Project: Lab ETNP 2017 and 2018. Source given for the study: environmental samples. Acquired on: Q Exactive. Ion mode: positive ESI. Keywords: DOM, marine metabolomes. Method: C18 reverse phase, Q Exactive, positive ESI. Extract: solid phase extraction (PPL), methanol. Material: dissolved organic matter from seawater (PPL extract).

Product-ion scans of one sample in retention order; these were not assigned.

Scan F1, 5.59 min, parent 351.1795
107.086 42
119.086 45
145.101 41
157.101 48
159.117 39
171.117 58
185.132 47
199.112 51
203.107 35
213.128 62
217.122 44
231.138 60
241.123 63
245.154 47
259.098 36
259.133 75
273.148 75
287.128 38
291.159 51
301.144 39
319.154 74
351.183 100

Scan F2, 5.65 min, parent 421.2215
95.085 25
105.070 33
107.085 34
109.065 30
119.085 34
121.101 28
133.101 29
145.101 29
161.096 28
173.096 25
199.112 28
255.138 25
269.153 31
283.135 25
297.149 25
311.164 35
325.180 24
329.175 26
343.190 30
371.182 26
389.200 27
421.225 100

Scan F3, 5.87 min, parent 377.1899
95.086 27
105.070 20
107.085 20
109.101 26
119.086 25
121.101 25
149.096 20
157.101 23
159.117 27
197.133 20
225.127 22
239.143 23
243.138 23
257.154 34
285.149 30
285.185 28
299.201 32
313.180 23
327.196 30
345.169 23
345.206 39
377.194 100

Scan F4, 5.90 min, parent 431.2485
81.070 39
93.070 40
95.049 28
95.085 48
105.070 32
107.086 44
109.101 34
119.085 45
121.101 36
123.080 29
133.101 49
135.080 31
145.101 52
147.117 32
159.117 33
161.097 34
173.096 33
187.112 29
381.205 29
399.215 28
413.226 35
431.248 100

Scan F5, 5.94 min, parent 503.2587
81.070 17
93.070 17
95.049 16
95.085 27
105.070 16
107.085 23
109.065 21
109.101 33
119.086 22
121.065 13
121.101 29
123.080 16
133.101 20
135.080 15
135.117 15
145.101 21
149.096 17
157.101 19
161.096 13
183.117 17
197.132 14
503.263 100

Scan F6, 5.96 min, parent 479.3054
81.070 61
85.065 57
93.070 89
95.086 76
105.070 75
107.086 77
109.065 77
109.101 97
119.086 77
121.101 67
123.081 70
123.117 50
133.101 64
135.081 61
145.102 97
147.117 54
149.097 61
159.117 63
171.117 54
175.112 56
187.112 58
321.206 100

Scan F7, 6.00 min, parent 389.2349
81.070 11
107.085 15
109.101 17
119.086 15
121.101 14
133.101 14
147.080 11
157.101 12
159.117 11
171.117 12
173.096 11
173.132 11
197.132 13
209.133 12
263.126 12
297.185 17
311.200 15
329.211 15
339.195 12
357.207 25
371.224 18
389.232 100

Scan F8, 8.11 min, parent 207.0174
115.964 100
116.972 8
133.975 41
156.991 9
165.991 8
184.001 14
207.018 2

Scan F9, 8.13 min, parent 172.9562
90.903 28
97.008 3
99.003 13
108.914 3
122.019 65
131.930 22
132.004 15
145.035 4
149.940 75
150.014 100
167.951 8
172.956 7
